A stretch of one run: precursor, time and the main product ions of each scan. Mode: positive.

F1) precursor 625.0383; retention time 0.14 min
m/z|intensité
331.956|15
351.961|11
393.971|25
413.976|17
415.974|16
455.988|22
475.993|23
477.990|41
540.007|112
541.008|16
558.016|38
622.029|999
623.032|177

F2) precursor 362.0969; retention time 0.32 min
m/z|intensité
85.028|68
97.029|35
98.975|24
99.046|23
101.023|29
115.040|23
127.038|167
128.044|18
136.075|31
145.049|61
170.995|21
185.042|244
191.038|33
200.045|27
203.053|999
204.056|19
272.064|19
279.038|18

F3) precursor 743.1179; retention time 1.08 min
m/z|intensité
105.071|287
122.097|171
540.002|38
622.029|999
623.034|155
624.033|30
705.979|31

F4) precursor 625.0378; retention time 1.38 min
m/z|intensité
331.955|14
393.972|28
413.977|14
415.973|17
455.990|22
475.994|23
477.990|39
540.006|117
541.008|16
558.017|37
622.029|999
623.032|181

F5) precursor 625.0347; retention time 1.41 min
m/z|intensité
331.953|13
393.972|24
413.979|15
415.973|19
455.988|21
475.994|24
477.991|46
540.006|116
541.010|18
558.018|38
622.029|999
623.032|184

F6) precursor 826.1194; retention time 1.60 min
m/z|intensité
118.066|15
135.003|33
146.062|29
188.071|349
189.072|43
203.051|108
205.098|130
206.099|49
249.064|33
539.999|21
622.028|999
623.031|115
624.038|45
644.012|48
645.011|17

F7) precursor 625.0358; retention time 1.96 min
m/z|intensité
331.953|13
351.960|11
393.970|24
413.977|15
415.973|15
455.990|19
475.994|24
477.990|45
540.006|111
541.010|17
558.018|39
622.029|999
623.032|175

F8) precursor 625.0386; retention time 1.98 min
m/z|intensité
331.955|12
393.970|24
413.976|16
415.973|14
455.989|19
475.993|19
477.990|44
540.006|111
541.009|14
558.017|36
622.029|999
623.032|176

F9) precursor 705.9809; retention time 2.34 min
m/z|intensité
602.031|125
622.031|45
644.010|999
645.018|137
705.981|277

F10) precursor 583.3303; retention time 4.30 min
m/z|intensité
70.065|60
97.030|124
133.060|70
155.081|96
213.089|86
220.059|117
230.113|584
231.117|70
240.171|56
252.136|63
280.116|48
337.223|60
341.148|99
359.163|58
448.087|46
516.204|53
517.226|44
583.330|999

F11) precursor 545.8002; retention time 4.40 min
m/z|intensité
70.065|170
72.082|165
120.082|333
143.119|306
169.096|220
186.125|195
199.107|280
201.126|146
204.134|308
217.135|848
218.138|169
227.104|999
245.131|318
326.171|494
338.689|152
351.204|457
450.272|232
460.746|212

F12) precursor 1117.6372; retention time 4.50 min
m/z|intensité
135.004|17
252.169|8
418.255|9
578.791|8
662.379|14
683.372|8
970.572|18
1117.636|999

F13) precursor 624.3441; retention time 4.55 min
m/z|intensité
86.097|39
183.113|92
201.124|253
202.127|27
211.108|31
228.135|41
229.118|84
244.093|38
322.187|46
393.971|28
435.271|30
455.988|27
475.994|26
477.990|45
540.007|120
548.356|23
558.018|40
622.029|999

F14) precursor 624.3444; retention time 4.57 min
m/z|intensité
86.097|42
183.113|72
201.124|182
202.127|19
211.107|24
228.134|30
229.119|59
244.093|38
322.188|34
393.972|31
413.977|20
435.271|22
455.988|25
475.995|29
477.990|50
540.007|134
558.016|45
622.029|999

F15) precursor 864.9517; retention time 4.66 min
m/z|intensité
200.102|94
213.087|116
230.113|999
231.118|174
252.138|120
337.223|263
365.217|337
399.201|95
516.243|107
594.324|261
595.322|162
609.333|139
729.394|89
772.405|194
787.425|93
838.443|155
862.404|112
863.442|100

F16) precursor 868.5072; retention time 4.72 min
m/z|intensité
868.505|999

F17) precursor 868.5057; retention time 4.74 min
m/z|intensité
868.506|999

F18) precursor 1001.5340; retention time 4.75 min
m/z|intensité
226.119|27
229.154|174
230.158|31
233.129|32
261.124|40
326.208|999
327.211|242
340.163|54
439.285|22
453.250|35
781.885|27
782.392|44
816.439|21
838.431|51
838.935|31
839.439|34
886.954|29
1001.539|128

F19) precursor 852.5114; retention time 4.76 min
m/z|intensité
852.511|999

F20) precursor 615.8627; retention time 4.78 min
m/z|intensité
86.095|691
185.165|999
213.157|294
274.939|429
393.973|525
395.967|297
415.969|304
477.990|470
540.009|847
558.015|442

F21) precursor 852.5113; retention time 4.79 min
m/z|intensité
245.114|7
852.510|999

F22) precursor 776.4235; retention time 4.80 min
m/z|intensité
197.130|135
230.114|142
245.113|999
246.117|113
296.197|197
331.161|152
342.183|74
395.268|94
397.246|99
455.268|144
472.288|84
496.316|82
583.324|301
584.331|127
626.354|82
707.414|74
725.420|190
726.423|97

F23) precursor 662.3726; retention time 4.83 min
m/z|intensité
70.066|98
195.116|85
199.108|72
245.114|999
246.118|111
296.198|124
297.185|71
298.175|176
342.180|116
369.253|65
397.243|250
455.268|122
496.312|167
497.314|107
583.323|215
584.328|87
593.363|78
622.028|140

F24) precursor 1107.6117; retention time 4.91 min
m/z|intensité
185.166|28
213.160|37
229.154|155
230.159|27
326.208|999
327.210|177
328.214|46
340.163|50
453.239|42
620.347|22
778.456|29
838.922|19
944.499|39
945.009|59
945.500|24
1104.640|116
1105.641|59
1107.605|107

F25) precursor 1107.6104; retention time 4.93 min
m/z|intensité
135.002|61
213.161|50
229.156|124
230.156|26
326.208|999
327.210|207
328.217|29
340.166|30
376.230|22
778.443|25
784.371|23
838.933|23
944.509|50
945.000|39
945.508|27
1104.643|290
1105.643|113
1107.601|77

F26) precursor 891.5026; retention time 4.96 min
m/z|intensité
136.075|513
169.133|256
181.097|289
183.149|210
211.145|107
258.112|89
275.100|133
292.130|999
293.131|156
310.211|105
342.238|245
421.173|525
617.294|97
681.418|184
681.919|209
730.379|118
799.481|92
891.502|448

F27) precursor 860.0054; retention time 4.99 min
m/z|intensité
169.133|915
197.129|604
211.144|357
212.104|349
230.113|559
231.171|382
240.098|459
258.109|739
310.213|310
437.203|341
441.309|474
567.313|349
615.868|409
730.950|450
731.453|400
850.494|448
851.000|396
860.002|999

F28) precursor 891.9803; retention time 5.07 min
m/z|intensité
197.128|238
199.108|282
227.103|899
230.113|502
296.197|430
326.171|436
331.163|372
395.265|299
455.266|232
475.222|936
476.229|218
583.324|777
584.326|322
626.350|397
707.408|513
708.411|246
725.419|999
726.422|406

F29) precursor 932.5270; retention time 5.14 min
m/z|intensité
104.053|80
183.148|93
339.203|277
342.185|187
347.173|178
410.240|311
460.255|120
470.241|238
541.280|381
542.279|146
557.308|123
660.347|114
670.387|100
688.345|309
689.346|94
801.436|210
802.435|155
932.525|999

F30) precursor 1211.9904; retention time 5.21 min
m/z|intensité
135.003|91
217.130|60
226.119|47
245.113|999
246.117|110
342.178|49
355.162|59
356.142|43
373.167|57
455.270|79
456.268|53
555.331|56
583.324|410
827.429|155
828.433|77
1004.635|43
1032.611|63
1033.604|43

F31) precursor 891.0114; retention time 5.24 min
m/z|intensité
194.117|42
195.116|35
197.129|44
245.123|42
268.222|72
279.172|46
296.201|58
342.181|66
376.221|65
473.275|999
474.281|268
475.285|106
555.308|47
572.353|54
604.844|36
829.436|37
859.454|72
860.448|78

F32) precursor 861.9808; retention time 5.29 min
m/z|intensité
86.097|21
169.135|65
183.151|22
197.131|23
211.142|18
231.172|29
338.132|31
409.213|21
437.204|46
441.312|26
473.276|125
474.278|35
732.895|23
741.945|33
742.440|34
812.450|33
812.950|53
861.981|999

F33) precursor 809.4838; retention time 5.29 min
m/z|intensité
211.144|42
217.135|63
245.129|74
279.172|43
308.200|32
342.180|67
360.190|29
376.223|149
377.226|36
409.245|31
473.276|999
474.278|320
475.280|53
537.301|45
572.343|62
573.345|35
638.353|69
751.438|69

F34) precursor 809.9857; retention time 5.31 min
m/z|intensité
120.081|51
126.055|46
195.113|41
211.143|42
217.133|70
245.128|83
279.169|63
342.181|64
360.192|46
376.224|171
377.230|51
473.275|999
474.279|286
475.280|44
537.305|38
572.344|51
638.349|53
751.432|63

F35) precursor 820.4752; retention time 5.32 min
m/z|intensité
70.066|87
126.056|101
183.149|437
211.145|327
212.146|62
308.195|71
342.180|60
376.222|139
473.275|999
474.279|265
495.259|201
496.265|88
715.404|59
763.932|727
764.437|752
764.934|347
765.447|129
820.475|460

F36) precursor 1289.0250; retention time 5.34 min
m/z|intensité
199.109|117
227.103|548
249.127|116
326.171|436
327.173|93
342.182|82
455.266|126
475.221|999
476.225|270
477.222|88
583.323|589
584.327|204
638.351|92
887.965|84
888.466|101
1032.604|104
1057.539|290
1058.538|155

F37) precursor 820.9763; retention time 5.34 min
m/z|intensité
70.066|87
126.054|67
183.150|493
195.115|72
211.145|372
217.135|91
342.181|65
376.221|152
473.277|999
474.277|259
475.278|54
495.262|150
715.404|82
763.933|822
764.436|600
764.932|336
765.439|150
820.975|354

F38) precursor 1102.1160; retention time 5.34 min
m/z|intensité
199.108|89
227.103|398
326.171|380
327.170|100
342.181|133
353.230|82
455.265|139
475.222|999
476.225|248
477.217|94
583.322|375
584.323|177
603.275|119
751.436|108
1046.632|96
1057.534|415
1058.540|229
1059.544|95

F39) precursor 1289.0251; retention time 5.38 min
m/z|intensité
199.107|127
227.103|448
245.127|94
249.127|142
326.171|517
342.180|95
472.292|130
475.223|999
476.225|245
555.329|102
583.324|513
584.328|152
638.348|123
887.964|111
1032.610|117
1057.538|272
1058.542|194
1059.544|106

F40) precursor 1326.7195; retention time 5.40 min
m/z|intensité
199.107|119
227.103|447
249.127|108
326.172|398
342.181|91
455.261|150
475.223|999
476.224|258
477.225|83
583.324|588
584.328|160
603.285|117
944.507|102
945.015|139
1032.607|145
1033.611|98
1057.539|333
1058.539|210

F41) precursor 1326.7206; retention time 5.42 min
m/z|intensité
199.108|71
227.102|460
249.128|93
296.196|83
326.172|523
327.173|102
455.261|128
475.222|999
476.225|252
477.223|127
583.323|483
584.326|140
603.283|88
809.427|72
944.505|94
1032.608|75
1057.541|300
1058.545|168

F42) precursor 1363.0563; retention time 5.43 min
m/z|intensité
199.108|73
201.126|121
227.101|306
300.195|135
326.171|180
340.159|74
475.222|999
476.227|181
477.227|131
583.325|155
584.331|107
988.529|105
1056.074|137
1056.572|164
1057.094|101
1057.547|296
1058.545|110
1363.060|262

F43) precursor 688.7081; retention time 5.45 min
m/z|intensité
86.097|133
102.055|83
136.077|134
142.084|139
187.107|999
188.109|111
215.103|131
359.697|82
401.289|100
469.741|108
470.243|83
483.740|84
514.366|81
605.297|88
617.340|94
617.680|151
642.432|129
643.432|88

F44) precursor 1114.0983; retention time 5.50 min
m/z|intensité
199.108|233
227.102|689
249.129|221
296.197|242
326.173|500
365.217|215
455.267|207
475.222|999
476.226|277
583.323|782
584.331|231
638.354|231
728.388|352
891.459|248
908.496|213
1032.611|284
1057.542|310
1058.542|219

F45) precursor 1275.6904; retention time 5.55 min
m/z|intensité
199.109|97
227.103|426
249.126|86
308.197|106
326.172|401
409.245|124
455.264|130
475.222|999
476.227|258
537.304|92
583.324|533
584.329|223
638.353|267
639.353|88
1032.614|202
1033.618|125
1057.540|342
1058.539|175

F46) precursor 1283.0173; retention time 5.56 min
m/z|intensité
226.117|113
227.103|387
249.131|117
326.173|262
340.162|187
365.219|142
475.221|999
476.220|267
583.326|333
584.331|168
638.356|206
1032.620|136
1056.068|207
1056.564|233
1057.063|207
1057.549|244
1058.533|179
1079.518|111

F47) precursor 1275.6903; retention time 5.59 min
m/z|intensité
227.103|539
326.170|384
365.221|149
455.264|169
475.222|999
476.227|189
537.307|138
583.324|767
584.322|193
603.281|154
638.345|352
639.352|138
868.464|202
1032.608|319
1033.613|206
1057.535|484
1058.536|200
1059.540|161

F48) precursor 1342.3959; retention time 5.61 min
m/z|intensité
227.102|387
300.194|90
326.172|307
340.163|97
455.267|138
475.223|999
476.227|225
477.225|90
583.325|551
584.330|194
638.354|221
707.376|84
933.546|83
1032.614|180
1033.610|135
1057.537|400
1058.543|257
1059.548|107

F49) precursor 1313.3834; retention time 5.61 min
m/z|intensité
227.104|435
326.172|352
340.161|132
455.269|134
475.223|999
476.227|245
537.303|106
555.325|110
583.323|623
584.327|189
603.277|109
620.338|152
638.349|218
984.560|164
1032.605|246
1033.614|142
1057.539|439
1058.542|279

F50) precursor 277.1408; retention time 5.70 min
m/z|intensité
124.086|48
149.012|41
173.052|58
201.046|999
202.053|47
219.057|364
277.142|76

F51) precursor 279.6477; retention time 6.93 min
m/z|intensité
86.098|206
104.107|340
112.991|365
118.921|161
124.999|364
131.003|56
136.930|274
139.034|103
149.013|83
154.942|172
162.947|465
166.063|91
172.949|57
180.959|331
184.074|999
192.959|71
198.969|60
210.968|105

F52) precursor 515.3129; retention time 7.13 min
m/z|intensité
81.069|49
86.095|83
104.108|349
134.998|46
146.981|266
257.251|45
313.274|257
314.285|67
335.253|52
415.216|56
421.304|43
459.200|60
459.250|999
460.253|141

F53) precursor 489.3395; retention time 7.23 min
m/z|intensité
80.947|28
155.010|47
313.273|69
314.277|275
315.282|24
489.342|999

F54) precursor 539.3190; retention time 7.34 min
m/z|intensité
495.346|134
537.340|999

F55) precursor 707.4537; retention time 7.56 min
m/z|intensité
227.199|7
229.204|11
705.411|17
705.476|12
707.454|999

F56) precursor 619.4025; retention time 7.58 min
m/z|intensité
289.944|82
290.928|46
311.947|40
331.953|107
351.960|76
353.957|59
373.965|41
393.972|182
413.977|146
415.972|145
455.989|160
457.984|57
475.993|230
477.991|332
540.007|973
541.010|75
558.017|304
619.403|999

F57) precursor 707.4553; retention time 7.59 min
m/z|intensité
705.401|240
705.486|49
707.453|999

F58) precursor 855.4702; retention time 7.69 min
m/z|intensité
135.004|37
338.280|40
575.245|36
683.357|77
855.471|999

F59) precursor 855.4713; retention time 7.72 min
m/z|intensité
576.242|36
683.352|42
855.469|999

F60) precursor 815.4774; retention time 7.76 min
m/z|intensité
123.116|60
135.003|57
184.074|999
229.143|98
299.150|91
337.274|301
338.274|65
373.188|234
374.188|88
491.374|377
492.373|138
493.380|88
635.411|197
636.415|96

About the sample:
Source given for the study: food metagenome
MS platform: maXis
Preparation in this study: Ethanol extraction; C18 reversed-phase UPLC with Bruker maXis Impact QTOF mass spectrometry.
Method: C18 RP-UPLC, Bruker maXis Impact QTOF
Material: food
Extract: ethanol
Project: ONR - Human Diet - QTOF
Tags: food
